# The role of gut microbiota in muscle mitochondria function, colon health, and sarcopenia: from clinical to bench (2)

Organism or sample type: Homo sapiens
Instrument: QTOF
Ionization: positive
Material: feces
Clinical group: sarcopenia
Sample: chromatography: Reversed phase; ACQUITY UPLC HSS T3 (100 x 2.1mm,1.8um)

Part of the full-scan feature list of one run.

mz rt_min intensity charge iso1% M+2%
209.071 3.29 5.7e3 1 15 -
181.076 3.29 5.6e3 1 13 -
86.097 3.32 3.7e4 1 4 -
235.182 3.33 8.1e5 1 12 1
257.163 3.33 2.6e3 1 18 -
516.301 3.34 2.2e3 1 18 -
521.255 3.34 2.1e3 1 26 -
476.307 3.39 3.4e5 1 14 2
481.263 3.39 1.5e5 1 13 2
497.236 3.39 2.1e4 1 14 6
459.279 3.39 4.6e3 1 18 -
490.285 3.39 1.8e3 1 24 -
507.256 3.42 9.7e3 1 22 -
183.092 3.44 2.1e3 - - -
254.136 3.45 3.4e3 - - -
232.154 3.45 2.3e3 - - -
214.144 3.45 1.9e3 - - -
560.327 3.46 5.2e3 1 20 -
565.282 3.46 3.4e3 1 22 -
507.256 3.48 1.3e4 1 18 4
546.258 3.50 2.9e3 1 23 -
261.159 3.50 2.3e3 1 24 -
520.334 3.51 2.9e5 1 17 2
525.289 3.51 1.1e5 1 14 2
541.262 3.51 1.7e4 1 16 6
503.305 3.51 1.8e3 1 22 -
267.120 3.53 1.7e3 - - -
345.142 3.56 2.5e3 1 20 -
193.122 3.56 1.8e3 - - -
323.160 3.57 5.5e3 1 13 -
604.353 3.58 8.3e3 1 19 -
609.308 3.58 4.5e3 1 24 -
269.175 3.59 1.6e3 - - -
564.360 3.63 1.9e5 1 17 2
569.314 3.63 7.5e4 1 15 2
585.287 3.63 9.4e3 1 21 8
170.117 3.67 4.0e3 - - -
156.102 3.67 2.0e3 - - -
164.071 3.67 1.7e3 - - -
345.142 3.68 6.3e3 1 15 -
323.160 3.68 5.8e3 1 14 -
182.081 3.68 3.2e3 - - -
648.379 3.68 8.8e3 1 24 5
653.334 3.68 4.7e3 1 23 -
608.385 3.73 8.5e4 1 19 2
613.340 3.73 2.9e4 1 17 3
629.313 3.73 3.9e3 1 25 -
692.405 3.78 9.0e3 1 23 -
697.360 3.78 3.8e3 1 27 -
310.162 3.80 1.9e3 - - -
652.411 3.83 3.2e4 1 18 3
657.366 3.83 1.0e4 1 19 -
115.075 3.86 2.9e3 - - -
509.271 3.86 2.1e3 1 27 -
325.162 3.87 8.9e3 1 12 -
736.431 3.87 6.3e3 1 30 -
159.117 3.87 5.0e3 1 10 -
119.085 3.87 4.7e3 - - -
203.143 3.87 4.6e3 1 15 -
741.386 3.87 3.1e3 1 30 -
249.149 3.87 2.9e3 1 13 -
221.154 3.87 2.7e3 - - -
267.159 3.87 1.6e3 1 24 -
146.060 3.88 1.7e4 1 9 -
235.107 3.89 8.9e3 1 10 -
257.090 3.89 8.4e3 1 12 -
307.165 3.90 3.4e3 1 20 -
329.147 3.90 2.4e3 1 16 -
696.436 3.91 1.1e4 1 21 5
701.391 3.91 3.1e3 1 27 -
404.170 3.93 7.2e3 1 18 -
780.456 3.95 4.0e3 1 29 -
325.175 3.95 3.8e3 1 14 -
785.412 3.95 1.7e3 1 35 -
347.157 3.95 1.6e3 - - -
417.216 3.97 4.5e3 1 18 6
439.198 3.98 2.3e3 1 19 -
740.462 3.99 3.8e3 1 26 -
307.165 4.00 5.5e3 1 16 -
329.147 4.01 3.9e3 1 16 -
824.482 4.03 2.0e3 1 33 -
146.060 4.07 1.4e4 1 8 -
130.065 4.07 3.1e3 1 11 -
243.090 4.12 1.9e3 - - -
359.157 4.14 1.1e4 1 15 3
182.082 4.14 8.2e3 1 11 -
337.176 4.14 7.6e3 1 15 -
164.071 4.14 4.1e3 1 10 -
695.324 4.14 2.8e3 1 31 -
375.130 4.14 2.1e3 1 19 -
404.170 4.15 1.9e3 1 19 -
608.847 4.16 1.7e3 2 60 -
606.369 4.16 1.7e3 2 60 -
491.261 4.17 1.7e3 1 30 -
140.107 4.20 2.6e3 - - -
630.860 4.21 2.6e3 2 57 -
628.382 4.21 2.6e3 2 55 -
635.307 4.22 2.0e4 1 30 -
509.271 4.25 1.5e4 1 20 4
335.184 4.25 2.4e3 1 20 -
317.175 4.25 2.4e3 1 24 -
525.243 4.25 2.4e3 1 24 -
299.164 4.25 2.3e3 1 24 -
211.148 4.25 2.2e3 - - -
650.394 4.26 3.1e3 2 59 -
652.873 4.27 2.8e3 2 61 -
334.165 4.27 1.9e3 - - -
218.212 4.29 1.4e4 1 10 -
351.191 4.29 1.9e3 1 24 -
637.322 4.30 2.8e4 1 25 4
261.115 4.30 5.9e3 1 15 28
674.886 4.30 4.6e3 2 55 -
672.408 4.30 4.6e3 2 67 -
230.073 4.30 4.0e3 1 12 27
468.248 4.31 5.0e3 1 23 -
694.421 4.33 5.8e3 2 57 -
696.898 4.33 4.9e3 2 63 -
185.115 4.35 4.3e4 1 6 -
291.126 4.35 4.2e4 1 11 25
202.042 4.35 7.9e3 1 10 29
89.060 4.35 3.2e3 - - -
107.070 4.35 3.0e3 - - -
261.102 4.35 2.5e3 - - -
167.073 4.35 2.1e3 - - -
491.261 4.35 1.6e3 1 43 -
163.133 4.36 7.2e3 1 9 -
353.206 4.36 1.9e3 1 18 -
716.434 4.37 5.5e3 2 71 -
718.912 4.37 5.2e3 2 57 -
337.175 4.38 2.7e3 1 21 -
359.157 4.38 2.6e3 1 20 -
275.131 4.40 2.8e4 1 12 27
230.073 4.40 7.6e3 1 14 26
262.238 4.41 3.4e3 - - -
738.447 4.42 6.2e3 2 63 -
740.924 4.42 5.5e3 2 63 -
281.005 4.42 5.4e3 1 13 8
148.076 4.42 5.0e3 1 10 -
470.264 4.42 2.9e3 1 24 -
507.255 4.42 2.2e3 1 31 -
210.112 4.43 1.7e3 - - -
182.081 4.44 4.2e3 1 12 -
361.173 4.44 4.2e3 1 17 -
164.070 4.44 2.3e3 - - -
760.460 4.45 5.7e3 2 76 -
762.938 4.45 4.9e3 2 72 -
699.356 4.45 2.8e3 - - -
237.154 4.48 5.9e4 1 9 1
178.117 4.48 1.7e4 1 9 -
259.135 4.48 7.4e3 1 12 -
177.110 4.48 6.7e3 - - -
418.212 4.48 6.1e3 1 26 -
473.299 4.48 5.0e3 1 28 -
782.473 4.49 5.3e3 2 74 -
784.951 4.49 4.3e3 2 79 -
804.486 4.52 4.0e3 2 82 -
806.963 4.52 3.5e3 2 85 -
491.260 4.54 2.3e3 1 28 -
826.500 4.55 3.5e3 2 82 -
828.977 4.55 3.2e3 2 77 -
848.512 4.57 2.6e3 2 77 -
305.186 4.58 8.9e3 1 16 4
850.989 4.58 2.3e3 2 88 -
224.092 4.58 1.7e3 - - -
323.196 4.59 2.4e3 1 19 -
345.178 4.59 1.9e3 1 19 -
341.147 4.61 1.0e4 1 12 -
870.525 4.61 1.6e3 2 92 -
319.165 4.62 2.6e4 1 11 2
659.304 4.62 1.2e4 1 26 10
229.141 4.62 5.7e3 1 11 -
637.322 4.62 5.0e3 1 30 9
303.170 4.62 2.4e3 1 27 -
468.306 4.62 2.1e3 1 25 -
181.024 4.62 1.9e3 - - -
357.119 4.62 1.7e3 - - -
207.159 4.62 4.8e3 1 10 -
420.228 4.64 5.4e3 1 25 -
388.175 4.65 1.9e4 1 16 2
623.342 4.65 6.0e3 1 30 7
491.261 4.67 8.1e3 1 21 -
317.175 4.67 3.0e3 1 22 -
959.530 4.67 2.8e3 1 53 -
335.185 4.67 1.7e3 - - -
613.298 4.67 3.1e3 1 34 -
593.334 4.70 4.9e5 1 34 -
615.314 4.71 5.4e3 1 27 -
591.318 4.72 2.0e5 1 27 -
595.349 4.73 2.8e5 1 28 3
617.328 4.73 1.9e3 1 28 -
303.134 4.74 1.7e3 - - -
343.163 4.80 2.2e3 1 21 -
319.166 4.81 2.2e4 1 13 -
321.181 4.81 6.8e3 1 16 -
639.337 4.81 2.6e3 1 40 26
335.196 4.90 1.1e4 1 15 -
210.112 4.90 9.0e3 1 12 -
389.204 4.90 4.2e3 1 19 -
357.178 4.90 2.3e3 1 20 -
333.181 4.93 3.9e4 1 12 -
